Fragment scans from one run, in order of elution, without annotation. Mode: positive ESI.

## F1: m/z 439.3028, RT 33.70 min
very strong [>50%]: 327.042,383.210
medium [4-15%]: 57.015,379.198
weak [<4%]: 89.085,94.985,102.132,133.008,327.657,421.058

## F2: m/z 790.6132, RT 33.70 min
very strong [>50%]: 184.052,314.352
strong [15-50%]: 185.071,774.336
medium [4-15%]: 185.941,608.595,732.454
weak [<4%]: 70.957,86.071,104.083

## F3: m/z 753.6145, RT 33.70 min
very strong [>50%]: 184.133
strong [15-50%]: 184.975
medium [4-15%]: 186.031,570.500
weak [<4%]: 86.076,146.948,183.778,484.241,570.918,572.465

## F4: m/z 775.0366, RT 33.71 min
very strong [>50%]: 314.293,315.303
strong [15-50%]: 509.929,715.020
medium [4-15%]: 184.043,425.766,513.892,541.912,577.999,604.969

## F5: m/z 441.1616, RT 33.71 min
very strong [>50%]: 98.986
strong [15-50%]: 352.058,381.330
medium [4-15%]: 95.043,97.083,159.000,265.242,315.088,356.801,385.269

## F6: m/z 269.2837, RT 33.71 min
very strong [>50%]: 98.943
strong [15-50%]: 54.964
medium [4-15%]: 56.920,81.043,83.080,95.109,125.030
weak [<4%]: 69.060,111.059,213.143

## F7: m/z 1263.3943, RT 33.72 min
very strong [>50%]: 299.112,355.198,358.930
strong [15-50%]: 91.102,224.847,285.123,340.849,359.836,429.031,880.635

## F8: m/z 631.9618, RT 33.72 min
very strong [>50%]: 262.232,263.169,264.262,265.251
strong [15-50%]: 282.202,354.717,382.916,465.847,549.928,613.559

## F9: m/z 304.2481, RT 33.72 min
very strong [>50%]: 111.111
strong [15-50%]: 69.093
medium [4-15%]: 55.025,71.086,81.064,82.937,99.003,113.063,215.177,258.224

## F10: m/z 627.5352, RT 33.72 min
very strong [>50%]: 627.544
strong [15-50%]: 341.299
medium [4-15%]: 66.973,71.027,85.098,94.969,149.100,222.085,239.125,240.027

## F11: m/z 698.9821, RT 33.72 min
very strong [>50%]: 221.072,225.010,238.954,299.121,370.007
strong [15-50%]: 148.997,167.005,222.113,226.143,239.875

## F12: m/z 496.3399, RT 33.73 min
very strong [>50%]: 104.015,184.031,496.347
strong [15-50%]: 440.250,478.363
medium [4-15%]: 86.118,384.172
weak [<4%]: 313.172,383.135,439.216

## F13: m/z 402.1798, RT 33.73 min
very strong [>50%]: 99.019,222.067,225.060,226.071,239.067,240.004,296.139
strong [15-50%]: 100.109,221.064,299.954

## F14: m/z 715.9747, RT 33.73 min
very strong [>50%]: 384.706,426.826,468.934,511.030,578.998,606.008
strong [15-50%]: 399.696,441.681,514.864,542.926

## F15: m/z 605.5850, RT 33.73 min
very strong [>50%]: 264.240,299.287,346.346,570.598,605.590
strong [15-50%]: 265.191
medium [4-15%]: 81.050,95.052,109.107,282.286

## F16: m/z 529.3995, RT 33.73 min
very strong [>50%]: 104.054,184.153,529.405
strong [15-50%]: 511.352
medium [4-15%]: 86.074
weak [<4%]: 103.070,184.953,257.926,346.223,473.354

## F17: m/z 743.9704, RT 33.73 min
very strong [>50%]: 184.088,286.306
medium [4-15%]: 414.736,498.798,513.945,540.926,622.675
weak [<4%]: 71.052,414.375,623.106

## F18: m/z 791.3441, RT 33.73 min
very strong [>50%]: 184.042
strong [15-50%]: 315.281,668.632,775.325
medium [4-15%]: 314.264,651.542,733.496
weak [<4%]: 185.158,264.315,609.526

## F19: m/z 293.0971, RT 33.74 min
very strong [>50%]: 100.993,123.054
strong [15-50%]: 149.053,196.995
medium [4-15%]: 56.953,59.002,80.993,109.087,137.031,191.015

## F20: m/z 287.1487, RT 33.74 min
very strong [>50%]: 69.035,99.081,111.083,269.108
strong [15-50%]: 54.978,56.979,62.935,95.095,149.113,161.041

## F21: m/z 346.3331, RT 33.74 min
very strong [>50%]: 56.899,68.984,81.073,95.014,97.061,99.026,102.072,317.926
strong [15-50%]: 121.072,311.154

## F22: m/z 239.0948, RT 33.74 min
very strong [>50%]: 222.075
strong [15-50%]: 56.964,72.896,81.021,83.083,90.972,102.966
medium [4-15%]: 92.976,106.004,183.971

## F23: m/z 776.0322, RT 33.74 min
very strong [>50%]: 468.934,510.863,542.912,578.929,715.961
strong [15-50%]: 315.251,356.801,426.772,514.687,606.021

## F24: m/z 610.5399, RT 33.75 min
very strong [>50%]: 355.109,575.554
strong [15-50%]: 220.973,239.154,299.118,311.267,313.229,337.338,339.285,592.498

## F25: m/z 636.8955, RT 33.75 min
very strong [>50%]: 278.321
strong [15-50%]: 264.327,618.694
medium [4-15%]: 250.244,266.270,282.260,296.325,512.828,600.640
weak [<4%]: 340.328

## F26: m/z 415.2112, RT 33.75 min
very strong [>50%]: 119.153,120.054
medium [4-15%]: 91.065,346.025
weak [<4%]: 71.057,73.033,85.040,133.106,135.149,202.102

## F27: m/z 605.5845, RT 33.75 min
very strong [>50%]: 299.252,571.558
strong [15-50%]: 265.222,266.329,300.258,346.337,347.172,588.434,588.772
medium [4-15%]: 368.390

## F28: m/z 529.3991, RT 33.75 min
very strong [>50%]: 183.998
strong [15-50%]: 105.128,184.991,369.254
medium [4-15%]: 86.101,347.327,495.402,512.467,512.843
weak [<4%]: 389.398

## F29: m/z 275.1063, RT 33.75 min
very strong [>50%]: 105.024,197.077
strong [15-50%]: 81.059,95.069,109.111,123.138,149.067,201.157,257.189
medium [4-15%]: 57.002

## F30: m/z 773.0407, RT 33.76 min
very strong [>50%]: 184.104,221.099,222.067,225.029,239.092,295.100,299.076
strong [15-50%]: 167.092,240.099,296.136

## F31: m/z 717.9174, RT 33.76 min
very strong [>50%]: 184.015,428.827,470.826,512.925,580.930
strong [15-50%]: 386.687,442.840,443.858,510.951,565.968

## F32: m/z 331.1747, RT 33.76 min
very strong [>50%]: 98.970
medium [4-15%]: 56.943,72.980,83.079,91.070,94.935,107.998,239.153,257.141,313.170

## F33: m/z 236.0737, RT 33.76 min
very strong [>50%]: 219.059,236.077
strong [15-50%]: 57.023,95.083,140.981,180.128
medium [4-15%]: 56.020,58.000,104.065,104.969

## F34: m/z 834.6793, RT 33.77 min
very strong [>50%]: 184.102
medium [4-15%]: 86.100,651.611,775.613
weak [<4%]: 125.114,146.884,185.043,629.576,651.263

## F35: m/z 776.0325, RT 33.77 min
very strong [>50%]: 428.782,512.871,516.841,544.837,580.950,607.979
strong [15-50%]: 386.830,470.946,566.786,718.134

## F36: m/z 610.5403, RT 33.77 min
very strong [>50%]: 264.223,313.377,339.317,577.563
strong [15-50%]: 262.206
medium [4-15%]: 101.991,311.337,341.293,506.846,548.957

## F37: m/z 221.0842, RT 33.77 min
very strong [>50%]: 148.987
strong [15-50%]: 73.036,91.044
medium [4-15%]: 57.011,75.066,93.099,95.094,177.092,181.047,209.027

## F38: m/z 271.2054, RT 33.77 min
very strong [>50%]: 142.112,229.000
strong [15-50%]: 54.908,56.933,87.972,97.005,99.127,130.090,146.978,253.127

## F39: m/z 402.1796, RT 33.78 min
very strong [>50%]: 56.955,71.044,123.090,148.973,223.081,224.949,227.079,228.006,241.138,363.084

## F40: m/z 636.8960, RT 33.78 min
very strong [>50%]: 264.234,265.290,278.323,279.274,619.716
strong [15-50%]: 342.366
medium [4-15%]: 266.255,296.320,297.322,471.776

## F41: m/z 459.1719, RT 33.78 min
very strong [>50%]: 159.055,167.073,225.029,226.048,239.061,240.016,383.361
strong [15-50%]: 149.017,221.050,298.914

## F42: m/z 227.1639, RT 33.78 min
very strong [>50%]: 54.963
strong [15-50%]: 73.042,83.015
medium [4-15%]: 209.118
weak [<4%]: 56.954,68.958,81.043,95.079,107.071,121.009

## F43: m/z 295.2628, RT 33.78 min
very strong [>50%]: 224.959
strong [15-50%]: 73.014,91.002,227.041
medium [4-15%]: 57.001,221.110
weak [<4%]: 95.086,123.130,249.148,277.129

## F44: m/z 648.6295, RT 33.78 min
very strong [>50%]: 262.316,264.313,648.623
strong [15-50%]: 280.272,630.676
medium [4-15%]: 252.253,282.281,600.639,612.763
weak [<4%]: 262.779

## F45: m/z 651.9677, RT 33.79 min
very strong [>50%]: 338.357
strong [15-50%]: 552.041,633.693
medium [4-15%]: 355.775,356.394,467.885,509.865,524.897
weak [<4%]: 482.893,584.113

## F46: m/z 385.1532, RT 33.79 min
very strong [>50%]: 225.045,226.972
strong [15-50%]: 73.011,149.015,166.984,223.062,239.070,241.012,297.033,358.712

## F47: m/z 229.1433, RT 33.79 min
very strong [>50%]: 100.079
medium [4-15%]: 56.953,88.006,97.097,105.017,108.050,114.067,142.071
weak [<4%]: 67.003,211.075

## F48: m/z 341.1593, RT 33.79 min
very strong [>50%]: 73.025,90.989,99.104
strong [15-50%]: 324.870
medium [4-15%]: 54.950,57.061,70.990,81.032,85.055,323.230

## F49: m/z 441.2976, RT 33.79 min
very strong [>50%]: 99.104,441.302
strong [15-50%]: 352.180
medium [4-15%]: 56.985,95.000,111.042,158.918,181.135,265.209,381.214

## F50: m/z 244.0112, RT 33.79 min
very strong [>50%]: 54.983,83.028
strong [15-50%]: 72.909
medium [4-15%]: 84.941,111.995,129.914,159.958,187.991,216.012,226.100

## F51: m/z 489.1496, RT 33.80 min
very strong [>50%]: 105.035,411.035
strong [15-50%]: 119.058,123.089,377.086,401.032,418.800,419.203
medium [4-15%]: 90.959,433.153

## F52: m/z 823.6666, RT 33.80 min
very strong [>50%]: 184.100,640.647,764.668
strong [15-50%]: 184.940
medium [4-15%]: 86.097
weak [<4%]: 146.949,489.229,535.461,600.634,618.639

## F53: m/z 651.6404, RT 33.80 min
very strong [>50%]: 339.369,511.857,554.009
strong [15-50%]: 338.314,340.267,385.743,469.671,526.912,585.911,635.602

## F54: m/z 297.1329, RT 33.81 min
very strong [>50%]: 227.066
strong [15-50%]: 54.938,56.953,72.909,91.081,225.057,225.996,229.016,283.026
medium [4-15%]: 80.934

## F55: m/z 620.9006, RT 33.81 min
very strong [>50%]: 264.261,265.292
strong [15-50%]: 279.263,411.727,426.663,429.985,453.782,468.819,514.003,537.895

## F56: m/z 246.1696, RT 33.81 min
very strong [>50%]: 69.007,115.049
strong [15-50%]: 54.991,72.951,83.039,109.071,161.835,217.833
medium [4-15%]: 101.004,110.964

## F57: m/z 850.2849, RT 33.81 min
very strong [>50%]: 668.663,792.683
strong [15-50%]: 221.058,225.038,226.084,227.020,239.063,240.101,241.074,301.016

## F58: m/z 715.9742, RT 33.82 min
very strong [>50%]: 385.833,427.865,469.806,511.676,512.061,579.913
strong [15-50%]: 468.821,515.883,564.978,606.958

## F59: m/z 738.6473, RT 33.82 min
very strong [>50%]: 183.984
strong [15-50%]: 185.065,599.562
medium [4-15%]: 186.149,313.305,467.223,508.858,600.150,681.538
weak [<4%]: 380.897

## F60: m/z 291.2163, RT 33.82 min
very strong [>50%]: 56.906,121.045
strong [15-50%]: 59.036,80.974,104.977,109.016,123.131,135.039,197.158,273.052

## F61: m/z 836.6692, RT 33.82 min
very strong [>50%]: 184.103
strong [15-50%]: 653.594
medium [4-15%]: 185.077,777.642
weak [<4%]: 124.971,147.045,776.745

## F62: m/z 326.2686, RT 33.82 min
very strong [>50%]: 59.040,241.977
strong [15-50%]: 56.908,61.919,71.064,84.951,88.006,88.963,121.059
medium [4-15%]: 117.130

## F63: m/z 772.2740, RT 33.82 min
very strong [>50%]: 314.378,315.315
strong [15-50%]: 147.001,184.013,570.570,592.632,716.549
medium [4-15%]: 86.068,509.911,541.916

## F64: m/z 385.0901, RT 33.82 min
very strong [>50%]: 225.021,239.029,356.757
strong [15-50%]: 73.073,148.996,167.013,221.072,226.940,299.032
medium [4-15%]: 91.051

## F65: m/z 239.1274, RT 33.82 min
very strong [>50%]: 90.994,221.071
strong [15-50%]: 44.910,56.988,72.958,89.062,105.058
medium [4-15%]: 123.085,163.044,179.096

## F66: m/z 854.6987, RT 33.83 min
very strong [>50%]: 184.126
medium [4-15%]: 86.081,671.445,671.834,795.685
weak [<4%]: 125.004,185.028,649.889,669.673,670.779

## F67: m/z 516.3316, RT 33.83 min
very strong [>50%]: 102.102
strong [15-50%]: 119.116,327.295,355.371
medium [4-15%]: 56.964,85.075,404.310,415.215,460.258,481.389

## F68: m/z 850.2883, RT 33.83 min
very strong [>50%]: 223.107,225.056,227.083,241.039,669.667,793.711
strong [15-50%]: 184.072,239.065,240.064,301.047

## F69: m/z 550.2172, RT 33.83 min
very strong [>50%]: 384.742,426.866
strong [15-50%]: 356.815,468.885
medium [4-15%]: 221.091,239.055,240.185,241.109,497.419,510.870

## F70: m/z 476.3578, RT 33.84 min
very strong [>50%]: 167.041,221.080,225.104,239.055,295.074,299.042,369.149
strong [15-50%]: 91.054,148.998,381.302

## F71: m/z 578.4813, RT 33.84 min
very strong [>50%]: 307.234,531.410
strong [15-50%]: 80.995,83.005,95.113,109.052,123.134,267.055,271.143,283.100

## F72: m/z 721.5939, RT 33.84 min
very strong [>50%]: 184.109,597.491
strong [15-50%]: 146.920,185.102,575.452
medium [4-15%]: 580.572
weak [<4%]: 286.124,427.225,576.414,597.948

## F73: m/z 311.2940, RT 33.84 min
very strong [>50%]: 221.006,239.014
strong [15-50%]: 72.968,91.011,225.057
medium [4-15%]: 57.009,68.966,71.067,109.078,227.197

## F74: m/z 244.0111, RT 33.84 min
very strong [>50%]: 69.014,115.140
strong [15-50%]: 83.086,97.056,111.069,113.942,161.951,217.942
medium [4-15%]: 54.965,72.981

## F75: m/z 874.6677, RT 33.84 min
very strong [>50%]: 184.038
strong [15-50%]: 815.727
medium [4-15%]: 146.934,265.205,313.361,464.280,575.315,623.353,655.568,691.617

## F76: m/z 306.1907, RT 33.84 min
very strong [>50%]: 99.048
medium [4-15%]: 54.927,73.025,85.090,87.980,111.060,112.091,113.058,270.285,288.106

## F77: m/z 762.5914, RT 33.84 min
very strong [>50%]: 184.129
strong [15-50%]: 185.022
medium [4-15%]: 186.058
weak [<4%]: 124.986

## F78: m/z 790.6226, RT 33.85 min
very strong [>50%]: 184.046
strong [15-50%]: 185.075
medium [4-15%]: 86.038,186.035,731.528
weak [<4%]: 124.998,146.959,607.463

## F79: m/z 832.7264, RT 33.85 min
very strong [>50%]: 184.086,649.545
strong [15-50%]: 185.002,773.532
medium [4-15%]: 86.080,146.932,185.987,627.662
weak [<4%]: 341.421,650.073

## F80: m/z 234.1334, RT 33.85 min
very strong [>50%]: 110.997,155.066,173.007,217.125
strong [15-50%]: 82.951
medium [4-15%]: 57.005,89.081,101.094,129.068,216.234

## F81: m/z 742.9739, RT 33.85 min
very strong [>50%]: 184.082,537.876
strong [15-50%]: 383.859,453.750,495.847,510.705,619.759,620.085
medium [4-15%]: 468.769,524.708

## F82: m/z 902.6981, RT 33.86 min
very strong [>50%]: 719.675,843.693
strong [15-50%]: 184.086
medium [4-15%]: 85.109,86.052,147.015,697.641
weak [<4%]: 719.232,843.242,844.427

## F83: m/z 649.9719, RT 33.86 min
very strong [>50%]: 262.224,264.307
strong [15-50%]: 263.225,265.174,281.263,465.785,507.799,522.680,549.949,631.693

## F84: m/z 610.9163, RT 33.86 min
very strong [>50%]: 355.132,355.994
strong [15-50%]: 221.024,238.937,356.347,426.708,468.978,483.874,511.083,514.683

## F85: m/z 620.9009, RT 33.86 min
very strong [>50%]: 264.238
strong [15-50%]: 236.258,414.693,541.006,604.625
medium [4-15%]: 282.247,456.693,471.696,498.784,513.983

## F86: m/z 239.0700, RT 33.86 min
very strong [>50%]: 91.063,221.102
strong [15-50%]: 56.978,73.000,89.101,105.025,133.092
medium [4-15%]: 95.102,109.045,123.069

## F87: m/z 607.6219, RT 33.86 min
very strong [>50%]: 495.247
strong [15-50%]: 341.379,439.287,551.339
medium [4-15%]: 266.188,267.234,284.245,340.387,572.596,589.721

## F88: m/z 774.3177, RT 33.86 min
very strong [>50%]: 146.955,184.072,315.286,316.322,468.859,511.013,514.852,593.618,652.678,717.588

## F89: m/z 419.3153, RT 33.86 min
very strong [>50%]: 71.098,149.019,171.009,172.103
strong [15-50%]: 56.962,57.971,85.092,123.087,150.016,151.076

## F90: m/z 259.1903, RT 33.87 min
very strong [>50%]: 123.020,128.970,217.113
strong [15-50%]: 101.003,111.131,121.081,132.986,135.085,189.188,203.038

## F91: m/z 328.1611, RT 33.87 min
very strong [>50%]: 221.128,239.051
strong [15-50%]: 98.985,225.075
medium [4-15%]: 57.006,73.088,91.075,123.140,154.071,233.946

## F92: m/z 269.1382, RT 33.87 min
very strong [>50%]: 99.016,100.088
strong [15-50%]: 54.909,56.961,71.082,83.043,158.130,228.030
medium [4-15%]: 81.013,103.060

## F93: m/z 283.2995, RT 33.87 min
very strong [>50%]: 142.035
strong [15-50%]: 88.117
medium [4-15%]: 54.903
weak [<4%]: 56.997,69.072,83.117,97.103

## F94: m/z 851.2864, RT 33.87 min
very strong [>50%]: 220.993,223.120,225.091,227.043,241.108,300.941
strong [15-50%]: 222.132,224.181,240.066,299.048

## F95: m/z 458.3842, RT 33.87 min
very strong [>50%]: 127.140,308.351
strong [15-50%]: 109.127,152.943,181.120,199.076,202.087,203.092
medium [4-15%]: 88.000,356.808

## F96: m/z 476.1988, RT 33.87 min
very strong [>50%]: 142.137
strong [15-50%]: 222.080,223.118,241.058,242.005,297.131,297.953,300.956,302.077,372.133

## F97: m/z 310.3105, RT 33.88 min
very strong [>50%]: 58.932,101.049
strong [15-50%]: 56.964,59.944,69.024,70.972,83.054,97.061,123.031,265.045

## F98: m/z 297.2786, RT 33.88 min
very strong [>50%]: 226.960
strong [15-50%]: 54.939,56.976,73.011,81.033,91.119,97.106,225.103,229.004,282.979

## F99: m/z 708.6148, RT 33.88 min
very strong [>50%]: 409.435,708.613
strong [15-50%]: 184.043,185.136,407.165,411.406,437.457,603.567,603.991,607.424

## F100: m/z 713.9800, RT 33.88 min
very strong [>50%]: 382.743,424.848,466.826,508.941
strong [15-50%]: 439.802,481.859,512.736,540.879,576.993,603.995

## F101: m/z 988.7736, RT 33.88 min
very strong [>50%]: 282.300
strong [15-50%]: 844.760,903.804
medium [4-15%]: 85.035,146.908,258.977,279.183,551.564,646.628
weak [<4%]: 720.713

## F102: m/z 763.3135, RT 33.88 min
very strong [>50%]: 184.075
strong [15-50%]: 185.032,185.987
medium [4-15%]: 286.224
weak [<4%]: 187.039,355.950,639.530,639.902,745.274,746.292

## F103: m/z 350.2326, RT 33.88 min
very strong [>50%]: 56.952,133.056,150.924,170.998,209.153,252.161,294.072
strong [15-50%]: 99.081,161.007,163.977

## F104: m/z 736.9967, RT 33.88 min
very strong [>50%]: 469.010,619.814,658.892
strong [15-50%]: 184.974,384.939,510.835,511.169,513.817,553.038,616.781

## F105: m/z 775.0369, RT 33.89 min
very strong [>50%]: 314.339,315.371
strong [15-50%]: 184.082
medium [4-15%]: 482.835,509.938,513.824,541.915,577.939,604.992,715.021

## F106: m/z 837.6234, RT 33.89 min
very strong [>50%]: 184.036,654.660,778.704
strong [15-50%]: 86.099
medium [4-15%]: 147.046,185.040
weak [<4%]: 124.993,614.646,632.681,655.447

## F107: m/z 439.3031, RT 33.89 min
very strong [>50%]: 327.100,383.132
medium [4-15%]: 57.052,379.240
weak [<4%]: 71.063,95.120,97.070,102.104,243.226,421.440

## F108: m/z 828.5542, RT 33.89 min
very strong [>50%]: 184.027
strong [15-50%]: 645.622,769.462
medium [4-15%]: 86.105,146.981,185.069,264.241,623.577,648.737
weak [<4%]: 278.322

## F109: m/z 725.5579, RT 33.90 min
very strong [>50%]: 542.564,666.541
medium [4-15%]: 86.058,146.976,184.008,520.458,606.729,613.501
weak [<4%]: 202.137,669.639

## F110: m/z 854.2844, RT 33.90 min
very strong [>50%]: 184.067,241.169
strong [15-50%]: 223.072,225.001,226.203,227.078,228.901,240.045,303.065,795.681

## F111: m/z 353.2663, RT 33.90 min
very strong [>50%]: 56.979,68.995,83.089,95.005,97.118,98.980,99.966,293.264
strong [15-50%]: 81.010,85.032

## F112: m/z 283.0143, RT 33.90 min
very strong [>50%]: 142.044
strong [15-50%]: 88.115
weak [<4%]: 56.983,69.018,71.060,83.109,95.036,111.124,265.084,268.853

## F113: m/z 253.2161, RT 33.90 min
very strong [>50%]: 56.950,98.958,141.107,197.210
strong [15-50%]: 69.030,81.088,109.099,122.945,151.076,155.029

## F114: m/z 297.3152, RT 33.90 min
very strong [>50%]: 227.072
strong [15-50%]: 55.023,57.065,73.042,91.032,225.048,226.019,282.895
medium [4-15%]: 69.018,228.938

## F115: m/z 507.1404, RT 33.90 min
very strong [>50%]: 122.961,381.737
strong [15-50%]: 104.069,124.025,412.113
medium [4-15%]: 367.681,382.257,394.099,462.239,490.486

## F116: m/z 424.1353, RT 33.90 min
very strong [>50%]: 99.004
strong [15-50%]: 353.744
medium [4-15%]: 89.076,133.052,202.194,351.895,354.224,355.780,368.390,381.999

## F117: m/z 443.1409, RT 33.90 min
very strong [>50%]: 203.086
strong [15-50%]: 139.060,185.109
medium [4-15%]: 57.014,71.094,121.138
weak [<4%]: 149.055,167.158,239.058,315.208

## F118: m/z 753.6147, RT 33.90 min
very strong [>50%]: 184.084
strong [15-50%]: 185.023
medium [4-15%]: 186.003,570.532
weak [<4%]: 86.102,124.959,572.448

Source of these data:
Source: Homo sapiens
Mass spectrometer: Orbitrap Eclipse
Method: MS/MS in quadrupole linear ion trap
Material: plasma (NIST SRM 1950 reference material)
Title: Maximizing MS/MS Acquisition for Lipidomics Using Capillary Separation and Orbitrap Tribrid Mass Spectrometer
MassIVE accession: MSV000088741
